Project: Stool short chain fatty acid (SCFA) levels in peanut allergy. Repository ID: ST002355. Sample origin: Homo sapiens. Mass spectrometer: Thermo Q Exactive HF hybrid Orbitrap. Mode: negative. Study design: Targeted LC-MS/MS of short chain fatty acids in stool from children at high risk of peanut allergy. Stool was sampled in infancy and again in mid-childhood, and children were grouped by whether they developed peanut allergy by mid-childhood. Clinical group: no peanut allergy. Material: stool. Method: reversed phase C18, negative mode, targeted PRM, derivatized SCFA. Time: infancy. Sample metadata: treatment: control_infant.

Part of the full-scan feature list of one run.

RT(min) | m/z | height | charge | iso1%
5.94 | 354.132 | 2.4e4 | - | -
5.95 | 264.100 | 2.7e4 | - | -
5.95 | 232.932 | 2.4e4 | - | -
5.95 | 178.948 | 3.2e4 | - | -
5.95 | 371.901 | 3.0e4 | - | -
5.95 | 160.841 | 2.3e4 | - | -
5.96 | 268.084 | 3.4e4 | - | -
5.96 | 217.092 | 3.1e4 | - | -
5.96 | 329.112 | 2.9e4 | - | -
5.96 | 277.094 | 2.8e4 | - | -
5.96 | 249.089 | 2.3e4 | - | -
5.96 | 228.052 | 3.8e4 | - | -
5.96 | 279.074 | 3.6e4 | - | -
5.96 | 210.063 | 3.6e4 | - | -
5.96 | 358.127 | 3.3e4 | - | -
5.96 | 228.062 | 3.2e4 | - | -
5.96 | 230.078 | 3.1e4 | - | -
5.96 | 341.112 | 3.0e4 | - | -
5.96 | 302.090 | 3.0e4 | - | -
5.96 | 351.133 | 2.9e4 | - | -
5.96 | 255.110 | 2.8e4 | - | -
5.96 | 355.128 | 2.6e4 | - | -
5.96 | 196.083 | 2.3e4 | - | -
5.97 | 172.072 | 3.4e4 | - | -
5.97 | 362.876 | 2.5e4 | - | -
5.98 | 231.063 | 3.3e4 | - | -
5.98 | 215.078 | 2.8e4 | - | -
5.98 | 245.104 | 2.7e4 | - | -
5.98 | 174.050 | 2.6e4 | - | -
5.98 | 199.047 | 2.6e4 | - | -
5.98 | 217.109 | 2.4e4 | - | -
5.98 | 316.948 | 2.3e4 | - | -
5.98 | 263.104 | 2.2e4 | - | -
6.00 | 310.116 | 3.0e4 | - | -
6.00 | 337.117 | 3.0e4 | - | -
6.00 | 236.115 | 2.9e4 | - | -
6.00 | 250.085 | 2.4e4 | - | -
6.00 | 157.025 | 2.3e4 | - | -
6.00 | 199.039 | 2.7e4 | - | -
6.00 | 236.926 | 2.4e4 | - | -
6.00 | 197.923 | 2.0e4 | - | -
6.01 | 229.058 | 2.3e4 | - | -
6.01 | 156.049 | 2.0e4 | - | -
6.01 | 365.884 | 1.8e4 | - | -
6.01 | 172.071 | 2.5e4 | - | -
6.02 | 227.094 | 3.4e4 | - | -
6.02 | 232.932 | 3.1e4 | - | -
6.02 | 193.036 | 2.8e4 | - | -
6.02 | 343.128 | 2.1e4 | - | -
6.02 | 180.088 | 2.1e4 | - | -
6.02 | 208.934 | 2.7e4 | - | -
6.02 | 206.972 | 2.2e4 | - | -
6.02 | 351.133 | 2.2e4 | - | -
6.03 | 251.090 | 3.0e4 | - | -
6.03 | 245.104 | 3.0e4 | - | -
6.03 | 195.067 | 2.5e4 | - | -
6.03 | 223.047 | 2.3e4 | - | -
6.03 | 352.854 | 2.2e4 | - | -
6.03 | 238.932 | 2.0e4 | - | -
6.04 | 180.957 | 2.3e4 | - | -
6.04 | 170.944 | 2.3e4 | - | -
6.04 | 162.838 | 2.2e4 | - | -
6.04 | 173.065 | 1.9e4 | - | -
6.04 | 277.009 | 1.9e4 | - | -
6.04 | 194.104 | 1.9e4 | - | -
6.04 | 231.063 | 2.5e4 | - | -
6.04 | 186.929 | 2.1e4 | - | -
6.04 | 217.050 | 1.7e4 | - | -
6.05 | 235.944 | 2.4e4 | - | -
6.05 | 241.882 | 3.6e4 | - | -
6.05 | 316.948 | 2.5e4 | - | -
6.05 | 186.044 | 1.9e4 | - | -
6.05 | 320.886 | 1.9e4 | - | -
6.05 | 236.929 | 4.9e4 | - | -
6.05 | 208.934 | 2.7e4 | - | -
6.05 | 171.933 | 1.9e4 | - | -
6.06 | 156.975 | 3.0e4 | - | -
6.06 | 228.099 | 2.8e4 | - | -
6.06 | 279.100 | 3.3e4 | - | -
6.06 | 206.093 | 2.8e4 | - | -
6.06 | 329.101 | 2.8e4 | - | -
6.06 | 258.064 | 2.8e4 | - | -
6.06 | 322.106 | 2.7e4 | - | -
6.06 | 341.112 | 2.6e4 | - | -
6.06 | 303.085 | 2.5e4 | - | -
6.06 | 182.093 | 2.5e4 | - | -
6.06 | 193.036 | 2.5e4 | - | -
6.06 | 300.110 | 2.5e4 | - | -
6.06 | 320.111 | 2.4e4 | - | -
6.06 | 323.111 | 2.4e4 | - | -
6.06 | 228.062 | 2.3e4 | - | -
6.06 | 335.111 | 2.3e4 | - | -
6.06 | 329.112 | 2.3e4 | - | -
6.06 | 169.025 | 2.3e4 | - | -
6.06 | 152.001 | 2.3e4 | - | -
6.06 | 369.143 | 2.2e4 | - | -
6.06 | 311.101 | 2.2e4 | - | -
6.07 | 245.068 | 4.0e4 | - | -
6.07 | 172.071 | 3.0e4 | - | -
6.07 | 358.127 | 2.9e4 | - | -
6.07 | 185.068 | 2.9e4 | - | -
6.07 | 322.116 | 2.8e4 | - | -
6.07 | 255.110 | 2.7e4 | - | -
6.07 | 217.092 | 2.6e4 | - | -
6.07 | 202.109 | 3.3e4 | - | -
6.07 | 294.085 | 2.9e4 | - | -
6.07 | 251.115 | 2.8e4 | - | -
6.07 | 290.126 | 2.8e4 | - | -
6.07 | 306.111 | 2.7e4 | - | -
6.07 | 160.014 | 2.6e4 | - | -
6.07 | 174.050 | 2.6e4 | - | -
6.07 | 310.116 | 2.6e4 | - | -
6.07 | 196.083 | 2.6e4 | - | -
6.07 | 354.132 | 2.5e4 | - | -
6.07 | 318.132 | 2.4e4 | - | -
6.07 | 216.063 | 2.3e4 | - | -
6.08 | 263.104 | 2.4e4 | - | -
6.09 | 205.966 | 2.4e4 | - | -
6.09 | 215.034 | 2.2e4 | - | -
6.10 | 362.876 | 2.4e4 | - | -
6.10 | 184.051 | 2.2e4 | - | -
6.11 | 197.058 | 3.1e4 | - | -
6.11 | 241.073 | 2.4e4 | - | -
6.11 | 307.106 | 2.3e4 | - | -
6.11 | 352.854 | 2.9e4 | - | -
6.11 | 152.925 | 2.5e4 | - | -
6.11 | 225.796 | 2.3e4 | - | -
6.11 | 326.904 | 2.2e4 | - | -
6.12 | 191.076 | 2.1e4 | - | -
6.12 | 217.109 | 2.4e4 | - | -
6.12 | 322.106 | 2.2e4 | - | -
6.12 | 215.868 | 2.2e4 | - | -
6.13 | 187.039 | 1.8e4 | - | -
6.14 | 231.063 | 3.0e4 | - | -
6.14 | 355.128 | 2.9e4 | - | -
6.14 | 267.074 | 2.7e4 | - | -
6.14 | 277.094 | 2.6e4 | - | -
6.14 | 169.025 | 2.5e4 | - | -
6.14 | 229.058 | 2.5e4 | - | -
6.14 | 292.096 | 2.4e4 | - | -
6.14 | 187.081 | 2.4e4 | - | -
6.14 | 174.025 | 2.4e4 | - | -
6.14 | 290.126 | 2.4e4 | - | -
6.14 | 320.111 | 2.0e4 | - | -
6.14 | 222.078 | 3.2e4 | - | -
6.14 | 279.110 | 3.0e4 | - | -
6.14 | 196.036 | 2.8e4 | - | -
6.14 | 218.057 | 2.7e4 | - | -
6.14 | 206.093 | 2.7e4 | - | -
6.14 | 198.041 | 2.6e4 | - | -
6.14 | 177.066 | 2.6e4 | - | -
6.14 | 151.014 | 2.6e4 | - | -
6.14 | 174.050 | 2.5e4 | - | -
6.14 | 167.036 | 2.5e4 | - | -
6.14 | 333.132 | 2.4e4 | - | -
6.14 | 183.040 | 2.4e4 | - | -
6.14 | 254.069 | 2.3e4 | - | -
6.14 | 215.078 | 2.2e4 | - | -
6.15 | 367.127 | 2.2e4 | - | -
6.15 | 322.116 | 2.8e4 | - | -
6.15 | 243.074 | 2.7e4 | - | -
6.15 | 193.036 | 2.5e4 | - | -
6.15 | 309.111 | 2.1e4 | - | -
6.15 | 184.051 | 2.1e4 | - | -
6.15 | 157.025 | 2.0e4 | - | -
6.16 | 238.058 | 2.6e4 | - | -
6.16 | 206.972 | 2.1e4 | - | -
6.16 | 306.111 | 2.3e4 | - | -
6.17 | 180.923 | 2.9e4 | - | -
6.17 | 156.975 | 2.3e4 | - | -
6.17 | 236.926 | 2.2e4 | - | -
6.17 | 180.088 | 2.1e4 | - | -
6.17 | 227.894 | 3.5e4 | - | -
6.17 | 369.143 | 2.3e4 | - | -
6.17 | 170.944 | 2.1e4 | - | -
6.18 | 178.050 | 3.3e4 | - | -
6.18 | 180.957 | 2.2e4 | - | -
6.18 | 187.039 | 2.1e4 | - | -
6.18 | 205.867 | 2.7e4 | - | -
6.18 | 362.876 | 2.6e4 | - | -
6.18 | 232.935 | 2.0e4 | - | -
6.19 | 326.904 | 2.5e4 | - | -
6.19 | 171.933 | 2.3e4 | - | -
6.20 | 304.914 | 2.1e4 | - | -
6.20 | 152.001 | 2.0e4 | - | -
6.21 | 208.934 | 2.6e4 | - | -
6.21 | 191.076 | 2.5e4 | - | -
6.21 | 310.116 | 2.4e4 | - | -
6.21 | 205.109 | 2.4e4 | - | -
6.21 | 215.034 | 2.2e4 | - | -
6.21 | 311.101 | 2.2e4 | - | -
6.21 | 199.039 | 2.4e4 | - | -
6.21 | 221.903 | 2.1e4 | - | -
6.22 | 257.958 | 2.2e4 | - | -
6.22 | 235.944 | 2.1e4 | - | -
6.22 | 268.084 | 3.1e4 | - | -
6.22 | 189.061 | 2.7e4 | - | -
6.22 | 177.066 | 2.7e4 | - | -
6.22 | 369.143 | 2.6e4 | - | -
6.22 | 184.051 | 2.5e4 | - | -
